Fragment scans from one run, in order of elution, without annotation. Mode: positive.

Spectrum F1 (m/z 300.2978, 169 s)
m/z, 相対強度
107.088, 55
123.118, 67
140.142, 65
156.058, 70
162.974, 65
170.160, 71
178.945, 55
190.083, 55
199.070, 63
211.062, 58
220.108, 63
231.054, 59
234.915, 58
235.073, 64
239.229, 65
240.239, 64
240.991, 57
242.086, 87
263.036, 59
263.317, 57
264.242, 82
266.115, 55
271.009, 55
280.073, 65
291.768, 58
293.095, 64
298.126, 100
298.209, 61

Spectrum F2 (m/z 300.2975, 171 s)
m/z, 相対強度
113.059, 51
128.142, 56
140.141, 100
153.058, 40
161.100, 41
162.974, 52
163.155, 41
174.091, 40
186.941, 43
187.042, 42
194.010, 47
198.189, 40
202.074, 45
203.118, 50
223.061, 43
230.250, 46
240.994, 47
256.115, 41
259.113, 42
263.728, 40
264.242, 72
277.133, 59
278.174, 43
280.066, 47
283.107, 50
286.001, 42
293.985, 48
298.178, 42

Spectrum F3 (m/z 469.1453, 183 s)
m/z, 相対強度
122.061, 32
150.026, 24
181.122, 41
213.173, 23
232.042, 24
233.074, 25
237.144, 24
256.218, 28
267.139, 23
268.132, 24
302.172, 24
337.254, 44
341.173, 23
350.994, 30
376.146, 24
401.222, 27
412.281, 100
413.285, 64
421.240, 24
427.182, 23
430.299, 86
431.297, 39
448.305, 35
449.307, 31
459.169, 23
463.184, 30
467.219, 53
467.257, 54

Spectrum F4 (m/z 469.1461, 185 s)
m/z, 相対強度
156.087, 60
157.098, 61
181.085, 63
187.048, 54
191.103, 62
194.058, 62
200.150, 57
229.054, 55
232.106, 55
237.071, 56
255.120, 61
350.207, 56
367.665, 60
368.329, 53
387.088, 53
389.130, 60
390.021, 55
390.214, 59
392.201, 57
393.160, 85
412.283, 100
413.290, 82
431.290, 80
434.223, 59
445.063, 56
445.176, 55
466.106, 56
467.253, 83

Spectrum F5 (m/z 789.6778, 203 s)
m/z, 相対強度
133.101, 20
135.115, 20
145.100, 22
147.115, 18
155.107, 21
159.114, 22
161.135, 46
162.136, 20
173.130, 21
185.131, 18
193.127, 16
201.162, 28
301.216, 20
327.239, 20
347.292, 22
413.183, 16
609.495, 19
627.511, 21
645.520, 26
646.517, 43
681.549, 18
699.555, 29
717.565, 28
718.577, 17
735.574, 23
753.578, 33
771.597, 100
772.601, 36

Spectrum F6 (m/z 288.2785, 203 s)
m/z, 相対強度
106.088, 23
107.973, 20
122.104, 18
125.130, 20
167.996, 20
172.067, 16
172.088, 20
205.987, 20
213.087, 23
225.138, 17
226.984, 16
227.199, 100
228.197, 19
231.770, 19
251.198, 16
256.938, 20
268.086, 18
268.246, 17
269.088, 18
269.199, 19
273.226, 31
286.268, 42
286.310, 14

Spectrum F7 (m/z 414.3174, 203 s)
m/z, 相対強度
137.103, 26
171.079, 26
189.118, 25
191.093, 24
199.104, 28
203.178, 25
229.073, 28
268.191, 26
273.700, 24
274.919, 27
329.744, 25
334.203, 27
338.012, 34
345.157, 25
355.229, 40
369.747, 33
378.251, 25
387.265, 48
396.271, 51
396.772, 50
397.131, 27
397.274, 30
398.285, 28
398.782, 25
403.757, 25
405.277, 100
406.275, 29
407.693, 25

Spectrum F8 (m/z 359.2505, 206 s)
m/z, 相対強度
95.085, 31
156.095, 32
161.099, 31
177.086, 34
179.059, 30
196.045, 45
199.147, 29
203.152, 30
209.120, 36
212.994, 30
220.133, 28
231.065, 33
233.105, 34
254.241, 33
271.141, 32
279.235, 33
281.034, 34
283.096, 38
285.135, 32
285.178, 36
300.852, 30
315.205, 40
316.230, 32
317.222, 32
323.188, 29
334.112, 32
341.207, 100
342.215, 38

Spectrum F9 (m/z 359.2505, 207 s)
m/z, 相対強度
116.067, 31
122.097, 23
131.083, 40
135.113, 27
145.098, 23
160.998, 29
161.142, 27
189.054, 26
236.208, 24
237.074, 24
245.082, 24
246.114, 23
261.034, 24
261.179, 29
267.276, 31
289.726, 26
293.215, 29
298.283, 30
305.105, 24
311.189, 28
315.198, 31
321.125, 26
323.390, 28
325.246, 26
327.172, 26
341.207, 100
341.279, 24
341.311, 23

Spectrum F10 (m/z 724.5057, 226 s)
m/z, 相対強度
131.097, 4
155.113, 3
199.025, 3
247.917, 4
310.233, 4
348.382, 4
365.216, 3
373.011, 4
410.128, 3
420.118, 4
428.508, 4
437.194, 100
438.195, 24
439.204, 10
440.201, 5
441.292, 3
453.176, 4
550.772, 4
557.184, 3
559.102, 3
579.301, 4
591.796, 6
606.226, 3
657.301, 4
671.766, 3
673.763, 3
720.335, 3
722.510, 4

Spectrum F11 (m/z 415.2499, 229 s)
m/z, 相対強度
58.965, 10
115.053, 8
119.085, 100
120.088, 22
135.078, 25
142.015, 8
145.102, 12
147.065, 9
162.024, 10
163.158, 11
180.985, 10
189.130, 10
235.092, 11
239.140, 11
281.142, 13
291.896, 14
295.119, 14
310.080, 11
321.284, 10
326.202, 13
333.173, 9
351.258, 9
372.290, 13
373.723, 8
386.674, 9
394.753, 11
413.261, 20
413.302, 11

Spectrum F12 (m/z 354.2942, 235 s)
m/z, 相対強度
143.084, 66
177.006, 58
192.144, 68
203.185, 49
220.938, 46
232.928, 47
259.143, 50
268.092, 64
271.822, 54
287.130, 59
296.244, 53
313.288, 76
315.702, 54
316.201, 47
319.226, 63
325.392, 59
329.103, 46
333.388, 64
352.156, 100

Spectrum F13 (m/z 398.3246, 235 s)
m/z, 相対強度
97.027, 63
106.087, 86
107.054, 70
130.959, 65
165.129, 100
174.063, 59
177.151, 73
197.027, 75
207.170, 57
213.879, 56
233.077, 63
255.094, 57
257.087, 67
275.133, 57
280.186, 67
287.131, 79
289.221, 79
320.194, 60
321.123, 67
322.120, 62
328.887, 62
329.096, 75
352.888, 60
354.205, 63
355.135, 59
376.186, 60
378.192, 63
382.293, 60

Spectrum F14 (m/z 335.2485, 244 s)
m/z, 相対強度
200.060, 9
203.109, 9
210.102, 11
217.100, 9
220.079, 9
223.085, 9
224.094, 35
229.087, 9
231.097, 15
238.107, 18
239.118, 21
242.109, 9
252.103, 9
253.119, 12
262.978, 9
266.121, 11
267.123, 13
268.119, 100
268.183, 12
269.136, 12
284.135, 35
285.142, 9
291.140, 38
292.145, 9
306.127, 9
311.031, 12
321.131, 11
333.211, 12

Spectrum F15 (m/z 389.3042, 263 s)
m/z, 相対強度
131.962, 55
149.023, 65
159.109, 56
180.001, 63
225.184, 48
235.201, 73
278.130, 63
289.267, 53
296.082, 77
298.274, 47
301.133, 59
312.692, 63
326.289, 64
327.231, 63
333.121, 71
340.682, 77
346.958, 51
349.137, 57
360.758, 80
368.322, 77
370.171, 100
371.250, 48
371.353, 64
372.166, 56
373.299, 47
376.227, 55
381.137, 80
385.237, 47

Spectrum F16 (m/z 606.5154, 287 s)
m/z, 相対強度
196.162, 7
201.092, 7
207.073, 10
222.187, 17
223.189, 9
250.180, 100
250.218, 17
251.184, 14
252.871, 7
289.133, 7
298.152, 7
315.126, 8
320.269, 7
358.141, 7
362.273, 7
363.262, 79
364.266, 22
377.082, 7
385.091, 7
457.101, 7
476.346, 47
477.350, 16
535.181, 7
538.182, 8
540.794, 7
576.214, 9
589.427, 11
590.422, 8

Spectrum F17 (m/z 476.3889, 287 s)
m/z, 相対強度
109.100, 15
250.182, 21
351.129, 52
352.128, 21
355.136, 16
364.261, 18
366.993, 14
369.140, 52
370.148, 15
387.151, 53
388.152, 23
392.154, 28
393.157, 19
401.205, 14
405.161, 69
406.164, 53
407.159, 17
410.066, 14
410.170, 37
411.170, 18
419.933, 14
423.171, 29
425.182, 18
428.178, 100
429.180, 25
430.168, 18
440.318, 15
446.189, 21

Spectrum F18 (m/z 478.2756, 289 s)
m/z, 相対強度
235.121, 49
241.080, 40
250.182, 77
267.074, 43
325.125, 41
353.125, 51
359.764, 40
369.140, 41
369.782, 37
370.141, 40
387.153, 97
388.153, 90
392.151, 66
399.041, 42
401.047, 40
401.142, 38
405.159, 92
410.158, 57
412.176, 48
423.178, 86
428.175, 58
429.182, 55
447.206, 40
454.142, 42
462.650, 35
475.332, 42
476.157, 41
476.349, 100

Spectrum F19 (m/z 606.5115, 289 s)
m/z, 相対強度
196.132, 3
196.151, 5
222.185, 19
223.192, 3
237.071, 3
250.180, 100
251.183, 12
252.183, 3
363.262, 43
364.265, 13
476.348, 13
477.348, 4
478.359, 5
589.430, 7
590.429, 4

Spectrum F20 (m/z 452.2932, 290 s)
m/z, 相対強度
123.962, 45
151.094, 46
155.068, 41
201.031, 43
218.060, 36
257.070, 41
287.027, 40
309.193, 47
315.181, 47
322.697, 67
323.201, 44
351.130, 98
369.138, 73
384.750, 40
387.160, 100
387.437, 39
388.171, 60
392.161, 43
394.280, 36
405.165, 71
410.164, 56
413.277, 37
416.277, 41
419.738, 36
423.181, 41
426.153, 50
440.892, 37
446.183, 85

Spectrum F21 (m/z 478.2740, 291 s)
m/z, 相対強度
149.134, 21
161.130, 19
167.996, 28
168.014, 19
191.044, 20
249.042, 21
294.034, 23
301.222, 24
307.255, 21
322.712, 30
323.208, 21
352.132, 26
353.128, 29
363.270, 39
364.258, 20
366.662, 20
369.142, 30
370.141, 25
405.160, 100
406.160, 47
407.156, 41
410.169, 32
411.157, 26
428.183, 30
428.693, 24
448.192, 20
476.344, 34
476.723, 25

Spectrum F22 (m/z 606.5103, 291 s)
m/z, 相対強度
53.999, 3
196.132, 4
222.184, 9
223.194, 6
237.069, 5
237.093, 3
250.180, 100
251.185, 29
252.188, 4
363.263, 61
364.266, 16
365.270, 6
399.109, 4
476.348, 23
477.346, 9
478.354, 4
589.430, 9
589.515, 3
590.438, 4

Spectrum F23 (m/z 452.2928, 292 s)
m/z, 相対強度
119.054, 17
199.064, 13
200.046, 19
286.020, 12
297.068, 13
312.077, 19
351.130, 18
352.142, 13
357.145, 18
364.152, 14
369.144, 48
384.173, 14
387.154, 16
394.144, 12
394.993, 12
403.706, 15
405.160, 31
410.163, 23
414.261, 13
416.280, 12
423.166, 19
423.193, 12
424.221, 100
427.195, 15
428.173, 40
443.126, 12
444.144, 14
450.086, 12

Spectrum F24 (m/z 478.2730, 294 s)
m/z, 相対強度
193.788, 35
214.910, 47
215.030, 43
222.200, 36
299.275, 39
331.841, 50
334.682, 45
351.133, 75
369.142, 100
370.140, 65
373.874, 36
387.153, 46
388.154, 60
389.145, 52
392.162, 53
393.158, 55
405.161, 90
406.156, 56
410.169, 50
423.171, 55
424.188, 38
428.172, 68
429.174, 37
441.311, 36
446.220, 37
454.662, 37
459.013, 36
460.229, 79

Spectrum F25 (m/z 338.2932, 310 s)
m/z, 相対強度
82.950, 97
92.056, 100
95.047, 86
116.072, 86
137.060, 76
154.995, 78
169.023, 68
187.105, 100
193.160, 63
229.111, 78
236.192, 73
250.056, 66
273.123, 80
276.180, 78
277.173, 68
294.053, 71
303.234, 61
311.193, 61

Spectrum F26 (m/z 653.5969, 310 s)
m/z, 相対強度
336.250, 3
337.105, 4
338.227, 11
338.266, 100
339.269, 19
624.271, 4

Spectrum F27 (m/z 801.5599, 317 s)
m/z, 相対強度
163.158, 71
174.131, 68
177.018, 84
179.105, 60
202.103, 70
223.100, 60
225.039, 60
299.128, 81
338.263, 100
342.268, 63
367.275, 59
450.730, 65
461.208, 62
503.225, 59
531.218, 62
604.356, 57
641.984, 73
684.420, 62
686.379, 67
704.208, 92
708.205, 76
737.689, 65
740.048, 68
752.840, 68
772.435, 62
798.408, 57
798.563, 57
799.496, 65

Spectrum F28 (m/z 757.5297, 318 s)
m/z, 相対強度
129.055, 42
162.942, 42
225.039, 43
259.073, 44
286.874, 48
292.261, 35
303.217, 35
338.263, 100
345.960, 49
350.091, 55
391.201, 35
428.828, 37
441.099, 38
441.298, 68
491.272, 42
535.192, 40
550.841, 41
557.737, 37
564.747, 35
603.045, 47
627.940, 40
629.252, 37
662.029, 38
665.787, 52
676.944, 39
711.169, 44
739.241, 36
755.476, 38

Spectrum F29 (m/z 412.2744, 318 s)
m/z, 相対強度
117.067, 44
120.077, 58
133.068, 47
135.082, 45
149.135, 36
151.078, 33
161.905, 53
175.091, 36
229.045, 35
234.120, 38
295.194, 39
309.189, 50
338.183, 37
348.091, 45
351.235, 41
352.138, 35
354.877, 35
355.331, 37
360.076, 34
365.234, 41
371.158, 100
381.695, 42
403.692, 40
407.134, 40
409.239, 51
409.289, 37
409.736, 43
410.247, 51

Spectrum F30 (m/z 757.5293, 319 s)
m/z, 相対強度
169.103, 69
216.091, 76
228.130, 72
228.184, 93
271.149, 90
301.159, 67
321.135, 67
399.124, 72
406.332, 100
419.228, 88
420.284, 88
487.038, 90
487.298, 74
599.084, 97
601.947, 74
607.079, 67
619.047, 72
643.938, 76
647.275, 69
664.417, 85
681.280, 67
685.160, 74
692.016, 69
718.388, 67
720.491, 83
753.589, 71
754.354, 76
755.171, 85

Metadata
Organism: Cyanobacteria
Acquired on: maXis
Preparation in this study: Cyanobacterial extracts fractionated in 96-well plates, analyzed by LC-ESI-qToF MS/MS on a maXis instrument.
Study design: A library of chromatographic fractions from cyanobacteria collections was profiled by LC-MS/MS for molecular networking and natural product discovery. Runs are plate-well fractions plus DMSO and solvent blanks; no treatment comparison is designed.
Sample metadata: method: LC-ESI-qToF MS/MS, maXis
Study: Cyanobacteria
